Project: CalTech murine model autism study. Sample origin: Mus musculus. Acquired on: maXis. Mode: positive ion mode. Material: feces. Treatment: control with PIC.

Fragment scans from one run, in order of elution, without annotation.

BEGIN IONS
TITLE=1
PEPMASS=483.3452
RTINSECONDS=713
483.3453 999
441.2952 141
468.3195 72
481.3641 70
313.2722 55
95.0860 52
352.3282 50
219.1749 47
442.2917 43
469.3005 33
460.7380 32
122.1070 31
256.0668 31
80.9471 30
255.0956 29
327.3171 29
109.0997 28
127.0079 28
END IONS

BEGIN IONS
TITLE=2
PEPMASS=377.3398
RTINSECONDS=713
377.3409 999
179.1444 51
179.0870 23
362.2353 21
111.0482 18
184.0727 16
331.2618 16
159.0834 15
81.0706 14
299.2724 14
332.1714 14
111.0313 13
137.1313 13
173.0957 13
215.1522 13
230.1922 13
241.1581 12
253.0338 12
END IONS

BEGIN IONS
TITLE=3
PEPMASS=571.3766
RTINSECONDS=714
571.3709 999
568.5604 234
434.2420 173
300.2934 166
365.1740 138
569.5705 117
569.4570 105
539.5124 103
528.0028 101
311.1299 97
433.2197 88
140.0795 84
146.1035 78
377.1697 78
317.1045 76
437.2577 74
269.1895 72
554.3582 72
END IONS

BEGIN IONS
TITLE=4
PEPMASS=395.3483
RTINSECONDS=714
395.3481 999
393.3273 135
151.1515 132
309.2583 104
299.1622 89
212.0861 86
343.2650 86
303.2251 75
169.9839 72
318.1008 72
345.2245 72
171.0079 69
393.2202 69
107.0084 66
176.9900 66
302.9822 66
393.2685 66
109.0943 63
END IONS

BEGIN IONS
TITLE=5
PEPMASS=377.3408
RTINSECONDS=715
377.3411 999
124.0556 23
111.0439 18
123.0787 16
259.1530 16
179.1477 13
83.0858 13
363.7808 13
361.4012 12
357.2949 12
85.1006 11
354.7235 11
219.1351 11
331.2606 10
129.0504 10
271.1340 10
316.1284 10
365.3501 10
END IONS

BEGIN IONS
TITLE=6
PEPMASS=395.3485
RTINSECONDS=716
395.3509 999
175.1423 157
393.2076 130
379.0228 104
352.0779 98
376.3041 92
95.0837 83
339.2363 80
81.0569 77
380.3231 71
167.1835 68
197.0812 68
269.0039 68
192.1781 62
376.0910 56
322.2825 53
349.1528 53
393.1729 53
END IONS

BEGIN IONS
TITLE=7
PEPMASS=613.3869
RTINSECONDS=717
613.3847 999
611.3851 102
423.3642 55
282.2819 54
575.2283 46
611.8848 39
610.4929 38
399.2740 37
547.3314 33
547.2229 31
610.4326 31
400.2638 31
252.2856 29
368.2245 28
441.3544 27
202.1311 26
142.9486 25
173.1339 25
END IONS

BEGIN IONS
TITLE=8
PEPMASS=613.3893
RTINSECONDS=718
613.3862 999
611.3953 118
575.2216 49
508.4474 36
354.2181 35
315.1938 34
442.2973 33
398.2705 32
423.3599 31
571.3770 30
282.2833 29
499.4472 29
593.4316 28
219.1745 26
363.8585 26
433.7052 26
446.3420 26
611.0798 26
END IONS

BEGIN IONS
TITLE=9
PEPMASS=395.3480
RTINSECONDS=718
395.3482 999
95.0552 116
81.0706 110
177.0032 110
83.0880 106
352.1010 103
145.1020 96
274.7040 96
194.1235 93
346.0846 93
175.9888 90
308.2256 90
311.2229 90
359.2910 90
280.8544 86
379.3054 86
393.2070 86
253.8429 83
END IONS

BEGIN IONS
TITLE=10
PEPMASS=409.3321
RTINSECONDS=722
407.3529 999
409.3317 442
141.0557 400
85.0991 296
179.1074 228
293.2102 207
125.0577 191
177.0925 183
165.0864 180
127.1519 173
251.1623 165
141.1684 152
205.1236 144
247.1644 128
279.1926 120
153.0869 118
163.0748 115
392.3391 115
END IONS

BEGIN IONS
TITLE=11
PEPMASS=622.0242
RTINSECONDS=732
622.0278 999
619.4822 336
619.3666 297
620.3653 251
618.4540 202
618.4774 175
135.1193 155
348.2501 152
601.4583 142
540.0022 134
175.1306 117
573.3815 115
558.0084 109
620.5067 109
620.4417 101
291.9352 93
303.2361 93
349.2526 93
END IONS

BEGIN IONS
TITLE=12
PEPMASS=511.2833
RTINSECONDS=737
142.9383 999
511.2799 348
337.2715 98
431.2957 73
438.4059 68
493.4715 64
177.1138 59
139.1189 58
276.8715 58
508.3464 54
509.3690 51
347.2141 49
178.9541 44
203.0282 44
115.0702 42
205.0491 42
109.0978 39
504.8880 39
END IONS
